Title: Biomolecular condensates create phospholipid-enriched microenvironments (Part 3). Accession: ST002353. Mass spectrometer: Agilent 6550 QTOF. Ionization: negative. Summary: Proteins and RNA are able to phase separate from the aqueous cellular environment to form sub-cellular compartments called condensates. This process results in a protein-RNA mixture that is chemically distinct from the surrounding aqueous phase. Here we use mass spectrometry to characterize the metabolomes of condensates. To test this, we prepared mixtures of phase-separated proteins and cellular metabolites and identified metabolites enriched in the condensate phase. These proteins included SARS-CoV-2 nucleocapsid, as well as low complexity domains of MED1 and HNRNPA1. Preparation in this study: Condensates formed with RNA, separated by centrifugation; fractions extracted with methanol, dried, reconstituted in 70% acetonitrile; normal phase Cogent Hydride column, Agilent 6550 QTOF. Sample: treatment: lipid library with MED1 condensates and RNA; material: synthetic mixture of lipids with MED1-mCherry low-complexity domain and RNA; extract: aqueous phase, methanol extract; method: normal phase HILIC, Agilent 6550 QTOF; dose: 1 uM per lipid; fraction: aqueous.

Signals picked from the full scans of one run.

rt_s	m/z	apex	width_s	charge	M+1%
98	365.983	2.8e5	8	1	15
98	326.031	2.4e5	11	1	21
98	442.010	2.2e5	4	-	-
98	218.992	1.6e5	4	-	-
98	288.013	1.5e5	4	-	-
98	190.961	7.8e4	4	-	-
98	469.028	6.5e4	4	-	-
98	290.011	6.4e4	8	-	-
98	105.019	6.3e4	4	-	-
98	220.989	5.9e4	4	-	-
98	213.008	3.8e4	4	-	-
99	338.963	2.0e6	8	1	10
99	274.983	5.2e5	5	-	-
99	548.017	3.8e5	5	1	23
99	425.037	2.9e5	4	-	-
99	214.989	2.6e5	4	-	-
99	276.981	2.2e5	4	-	-
99	242.177	1.2e5	40	-	-
99	342.957	1.2e5	9	-	-
99	552.025	8.0e4	5	-	-
99	454.026	6.3e4	5	-	-
99	336.947	4.1e4	3	-	-
99	278.153	4.1e4	40	-	-
100	396.022	9.7e6	4	1	14
100	423.040	1.5e6	4	-	-
100	603.060	7.8e5	5	1	25
100	400.015	6.2e5	4	-	-
100	360.044	5.5e5	4	-	-
100	490.959	4.1e5	4	-	-
100	492.956	2.4e5	3	-	-
100	472.027	2.0e5	5	1	44
100	607.053	9.8e4	4	-	-
101	170.083	1.9e5	5	-	-
101	678.073	1.7e5	4	-	-
101	426.032	1.4e5	6	-	-
101	755.056	1.1e5	4	-	-
101	428.028	7.5e4	4	-	-
103	291.086	2.3e7	39	1	17
103	426.082	1.5e5	13	-	-
103	305.099	9.6e4	33	-	-
103	247.094	9.1e4	24	-	-
103	273.073	7.9e4	24	-	-
103	290.100	5.6e4	26	-	-
103	215.068	4.6e4	52	-	-
103	246.004	4.5e4	5	-	-
105	413.978	4.0e4	4	-	-
106	571.166	3.8e5	6	1	31
106	863.256	1.5e5	6	1	44
111	330.919	1.8e5	22	1	26
111	258.921	1.2e5	20	-	-
111	329.922	4.0e4	19	-	-
112	170.997	9.0e4	38	-	-
112	198.955	5.2e4	31	-	-
112	311.912	4.9e4	23	-	-
112	276.932	4.2e4	21	-	-
113	351.050	4.6e4	24	-	-
114	312.909	2.2e5	21	1	27
115	336.899	1.1e5	19	-	-
116	209.935	1.7e5	19	-	-
116	172.958	9.6e4	19	-	-
116	286.912	9.2e4	20	-	-
116	211.932	6.5e4	20	-	-
116	232.925	5.6e4	19	-	-
116	288.909	5.2e4	20	-	-
116	212.930	5.0e4	19	-	-
117	208.935	1.7e6	19	-	-
117	210.933	6.4e5	20	-	-
117	165.020	1.4e5	15	-	-
118	296.065	8.7e4	19	-	-
118	201.016	6.4e4	14	-	-
119	154.966	1.7e5	16	-	-
119	182.023	1.0e5	15	-	-
119	138.020	1.0e5	21	-	-
119	293.176	7.7e4	46	-	-
120	130.957	5.8e4	24	-	-
120	345.150	3.9e4	46	-	-
121	168.983	4.4e4	26	-	-
121	309.171	4.2e4	41	-	-
122	233.155	6.9e4	29	-	-
125	673.111	6.0e4	5	-	-
129	315.041	1.7e5	41	1	15
135	92.928	1.4e5	69	-	-
136	94.925	9.8e4	69	-	-
139	276.014	1.7e5	9	1	14
139	153.005	6.7e4	10	-	-
140	303.050	7.7e4	20	-	-
140	388.190	6.7e4	29	-	-
140	691.398	6.1e4	34	1	42
140	352.213	5.7e4	29	1	25
141	242.044	5.9e4	19	-	-
141	344.163	4.8e4	47	-	-
141	431.220	4.8e4	36	-	-
142	384.020	2.7e5	10	1	15
142	305.023	2.4e5	8	1	16
142	142.973	3.9e4	45	-	-
146	382.005	6.2e4	9	1	19
148	277.192	4.9e4	5	-	-
149	127.017	2.2e5	24	1	4
149	276.137	7.9e4	7	1	18
150	34.968	3.4e5	33	-	-
150	36.965	1.8e5	35	-	-
150	591.059	6.8e4	9	1	25
150	260.142	5.3e4	5	-	-
151	311.154	2.7e5	5	1	18
163	80.965	2.1e5	32	-	-
164	110.976	1.1e5	31	-	-
164	154.019	4.0e4	12	-	-
165	184.008	1.0e5	10	-	-
166	129.000	1.2e5	8	-	-
166	130.996	8.3e4	8	-	-
166	70.946	4.9e4	10	-	-
166	72.943	4.2e4	9	-	-
166	225.026	4.1e4	6	-	-
166	223.030	4.0e4	7	-	-
167	691.398	4.4e4	9	1	39
169	226.047	1.3e5	11	-	-
169	152.003	8.8e4	11	-	-
170	184.996	2.0e6	10	1	5
170	91.041	1.7e6	10	1	3
170	343.995	5.7e5	21	1	13
170	163.025	5.4e5	10	1	6
170	192.052	3.5e5	9	1	8
170	335.048	2.3e5	7	-	-
170	89.025	1.9e5	10	-	-
170	166.985	1.7e5	10	-	-
170	555.220	1.4e5	10	1	32
170	571.165	1.1e5	10	1	33
170	447.134	1.0e5	10	1	22
170	519.149	9.3e4	6	-	-
170	121.033	8.1e4	9	-	-
170	342.005	4.1e4	10	-	-
170	105.002	4.0e4	9	-	-
170	305.099	3.8e4	10	-	-
171	497.168	7.7e5	15	1	28
171	109.992	4.4e5	18	-	-
171	483.151	1.5e5	14	1	26
171	182.980	9.9e4	10	-	-
171	511.183	6.4e4	16	-	-
171	173.056	6.0e4	10	-	-
171	469.136	3.9e4	10	-	-
172	134.895	3.7e5	22	-	-
172	188.982	2.2e5	5	-	-
172	220.988	1.6e5	4	-	-
172	136.892	1.4e5	22	-	-
172	286.970	1.1e5	4	-	-
172	238.979	9.5e4	4	-	-
172	252.996	7.7e4	5	-	-
172	608.166	7.6e4	4	-	-
172	270.986	7.0e4	5	-	-
172	202.998	5.0e4	5	-	-
172	213.009	5.0e4	13	-	-
172	863.256	4.7e4	4	-	-
172	739.224	4.6e4	4	-	-
172	302.994	4.5e4	5	-	-
172	135.895	4.5e4	23	-	-
172	665.354	4.1e4	25	-	-
172	285.002	3.9e4	5	-	-
172	235.004	3.8e4	34	-	-
173	248.081	4.2e5	17	2	29
173	138.985	2.1e5	5	-	-
173	789.257	1.8e5	6	-	-
173	241.073	8.5e4	17	-	-
173	255.088	4.4e4	17	-	-
173	153.869	4.3e4	7	-	-
175	327.032	5.4e4	61	-	-
175	190.016	5.2e4	93	-	-
176	402.083	2.2e6	17	1	15
176	137.036	4.6e4	17	-	-
176	313.063	3.9e4	59	-	-
176	535.059	3.9e4	10	-	-
177	138.020	8.7e4	26	-	-
177	424.063	8.5e4	17	-	-
177	242.976	4.7e4	13	-	-
178	326.031	2.6e5	65	-	-
178	130.956	6.8e4	35	-	-
178	234.005	1.4e5	89	-	-
180	639.085	5.8e4	11	-	-
180	346.997	5.5e4	10	-	-
182	417.072	4.2e4	103	-	-
182	105.019	1.1e5	16	-	-
183	414.081	4.6e4	23	-	-
190	391.009	4.2e5	177	1	23
191	168.985	4.5e4	14	-	-
192	201.054	4.1e4	16	-	-
193	194.906	6.0e4	27	-	-
194	248.974	1.2e6	181	-	-
194	194.996	8.0e4	11	-	-
196	215.058	4.0e4	10	-	-
202	167.002	1.2e5	9	-	-
204	152.987	3.2e6	7	1	4
204	445.077	2.4e5	7	1	17
204	182.997	1.1e5	8	-	-
204	80.965	3.9e4	6	-	-
207	162.983	4.3e4	399	-	-
211	161.021	1.4e5	5	-	-
212	289.280	4.4e4	16	-	-
214	94.991	3.8e5	17	-	-
214	356.009	4.6e4	6	-	-
217	335.048	6.3e5	5	1	12
217	315.041	3.2e5	89	1	13
222	144.997	6.8e4	54	-	-
223	125.002	1.4e6	15	1	2
223	112.938	5.4e5	20	-	-
223	405.027	1.3e5	19	-	-
223	114.934	5.9e4	19	-	-
238	289.277	5.3e4	10	-	-
239	291.086	2.3e7	313	-	-
245	112.986	2.7e5	412	-	-
249	68.996	5.8e4	407	-	-
269	116.929	1.1e5	129	-	-
270	247.094	8.6e4	308	-	-
271	128.035	6.9e4	6	-	-
272	61.988	4.2e4	201	-	-
276	292.087	3.6e6	307	-	-
276	273.073	7.1e4	308	-	-
276	294.091	5.8e4	307	-	-
277	289.274	5.5e4	9	-	-
282	292.155	2.2e5	24	-	-
285	289.279	5.3e4	11	-	-
288	293.089	6.1e5	309	-	-
294	145.039	8.0e5	171	-	-
294	145.540	9.4e4	170	-	-
295	123.044	1.4e5	171	-	-
327	292.155	1.8e5	7	-	-
331	152.987	4.3e5	21	-	-
342	112.938	1.1e5	74	-	-
347	405.027	4.0e4	63	-	-
361	138.985	5.3e4	196	-	-
378	289.273	4.6e4	5	-	-
380	208.065	6.3e4	8	-	-
402	292.155	2.0e5	74	-	-
404	605.156	2.9e5	251	1	23
404	1034.991	7.8e4	272	-	-
405	144.995	5.8e4	213	-	-
429	335.048	1.0e6	17	1	11
429	315.041	2.9e5	60	1	13
430	161.021	3.2e5	19	-	-
430	117.030	4.4e4	17	-	-
442	289.276	4.5e4	5	-	-
444	171.067	2.6e5	22	1	9
459	161.045	3.8e4	24	-	-
460	187.063	5.9e4	14	-	-
460	333.038	3.9e4	255	-	-
461	351.050	1.7e5	140	-	-
462	369.060	1.6e5	107	1	19
465	919.227	5.8e4	63	-	-
468	319.114	5.0e4	16	-	-
468	187.097	4.6e4	12	-	-
471	192.088	3.2e5	11	-	-
471	241.109	5.6e4	194	-	-
472	193.087	5.2e4	145	-	-
473	170.082	7.6e4	30	-	-
473	344.040	4.0e4	40	-	-
474	117.020	1.3e5	12	-	-
475	252.015	4.3e4	44	-	-
476	313.065	1.3e5	80	-	-
480	160.026	5.3e5	18	-	-
480	116.035	3.9e4	21	-	-
484	174.041	2.7e5	18	1	7
485	127.076	4.5e4	39	-	-
486	171.067	3.8e5	90	1	9
492	89.024	4.9e4	22	-	-
493	133.015	7.9e6	21	1	4
493	115.004	3.0e5	21	1	6
493	308.993	5.0e4	12	-	-
493	314.967	4.6e4	20	-	-
493	71.014	4.1e4	21	-	-
495	264.967	4.0e4	14	-	-
497	1033.988	3.6e5	298	-	-
497	283.264	2.1e5	270	-	-
497	236.988	1.5e5	24	1	13
497	171.139	3.9e4	131	-	-
498	272.089	1.3e5	19	-	-
500	88.988	2.2e5	13	-	-
500	319.115	2.1e5	11	1	14
500	255.233	2.1e5	265	-	-
500	176.057	1.4e5	9	1	8
500	351.220	4.2e4	117	-	-
500	147.030	4.0e4	9	-	-
501	269.248	4.5e4	285	-	-
502	190.036	1.0e6	7	1	7
502	379.252	4.8e4	117	1	28
504	411.031	4.8e4	17	-	-
506	389.051	2.8e6	17	1	12
506	117.020	1.2e5	38	1	5
506	288.003	8.3e4	10	1	15
506	467.027	6.7e4	16	1	23
506	449.017	4.1e4	18	1	26
508	370.055	4.8e4	13	-	-
510	178.072	1.2e5	15	1	12
510	216.910	5.6e4	23	-	-
510	196.924	4.5e4	14	-	-
511	194.927	4.7e5	12	-	-
512	174.938	2.7e6	51	-	-
512	98.957	1.6e5	51	-	-
512	196.977	4.0e4	11	-	-
513	176.935	2.1e5	51	-	-
514	96.960	4.2e6	50	-	-
514	175.938	1.5e5	52	-	-
514	329.029	8.3e4	12	-	-
514	99.009	5.2e4	148	-	-
514	417.072	4.0e4	184	-	-
515	59.014	1.8e6	214	-	-
515	155.002	2.5e5	182	-	-
515	227.202	6.7e4	261	-	-
515	239.129	5.8e4	304	-	-
516	284.268	4.3e4	259	-	-
517	292.946	1.2e5	93	-	-
517	241.217	3.9e4	160	1	19
523	438.013	1.3e5	13	1	18
523	420.002	8.4e4	13	1	19
524	360.036	3.8e6	13	1	10
525	249.026	6.0e5	10	1	9
526	262.069	5.9e6	14	1	8
526	218.078	2.1e5	17	1	9
526	361.994	1.4e5	13	1	24
526	187.072	4.7e4	18	-	-
527	322.034	5.6e4	16	-	-
528	340.045	7.3e4	16	-	-
531	115.921	1.1e5	184	-	-
531	130.945	7.4e4	186	-	-
532	132.031	5.1e5	15	-	-
532	132.924	3.8e4	171	-	-
534	60.017	3.8e4	178	-	-
535	233.155	2.1e5	212	-	-
535	203.067	8.2e4	16	-	-
535	185.082	7.3e4	122	-	-
535	254.912	4.2e4	34	-	-
536	100.934	4.9e4	208	-	-
538	356.993	1.5e5	12	-	-
539	352.997	3.8e5	13	1	16
539	223.134	2.8e5	174	-	-
539	270.925	9.9e4	53	1	13
539	131.035	5.9e4	91	-	-
539	252.015	5.6e4	63	-	-
540	229.046	5.5e4	10	-	-
541	145.042	4.4e4	22	-	-
542	252.915	3.0e5	31	-	-
543	224.137	4.2e4	164	-	-
547	347.004	1.5e6	12	1	19
547	172.999	2.2e5	12	-	-
547	350.998	9.4e4	12	-	-
547	695.013	9.3e4	10	1	40
547	639.092	5.8e4	10	1	31
548	194.906	1.2e5	44	-	-
548	173.996	8.9e4	14	2	19
550	172.958	2.0e5	105	-	-
550	368.989	5.7e4	15	-	-
551	335.048	5.1e5	24	-	-
551	315.042	4.4e5	24	1	13
551	340.001	1.9e5	19	1	27
551	351.049	3.9e4	24	-	-
552	343.995	1.5e5	23	1	18
552	542.950	5.5e4	15	1	25
552	373.010	5.3e4	31	1	23
552	405.158	4.3e4	48	1	26
553	319.115	4.4e5	17	1	13
553	293.176	1.4e5	68	1	18
553	233.925	8.6e4	90	-	-
553	243.087	8.1e4	8	1	14
553	234.922	7.7e4	90	-	-
553	344.040	5.0e4	63	1	38
553	293.891	4.8e4	49	-	-
554	232.925	5.2e5	89	-	-
554	309.171	3.6e5	97	1	19
554	292.892	2.3e5	49	-	-
554	310.902	1.8e5	49	1	21
554	157.062	8.0e4	11	-	-
554	336.049	7.8e4	21	-	-
554	170.082	7.6e4	33	-	-
554	323.187	6.5e4	107	1	24
554	277.181	4.9e4	126	-	-
554	370.869	4.9e4	10	1	27
554	169.017	3.9e4	153	-	-
555	162.077	1.7e5	7	-	-
555	246.940	1.1e5	68	-	-
555	330.094	1.0e5	10	1	14
555	116.928	1.0e5	66	-	-
555	241.144	9.6e4	181	-	-
558	351.998	6.8e4	13	-	-
559	327.081	6.2e4	23	-	-
559	289.115	6.2e4	14	-	-
560	403.067	1.0e6	19	1	13
562	405.025	3.4e5	25	1	25
562	383.076	2.1e5	24	1	18
562	653.108	6.8e4	12	-	-
562	365.064	4.6e4	25	-	-
564	633.186	9.9e4	13	1	27
565	305.101	2.3e7	26	1	17
565	611.205	4.0e5	14	1	24
565	273.073	2.4e5	22	1	11
565	191.020	1.3e5	10	-	-
565	303.195	5.5e4	7	-	-
568	589.160	4.5e4	9	-	-
572	261.074	6.6e6	14	1	10
572	359.040	2.6e5	14	1	16
573	339.049	6.8e4	14	-	-
573	321.038	4.5e4	15	-	-
574	360.999	5.5e4	15	-	-
576	344.000	4.5e4	18	-	-
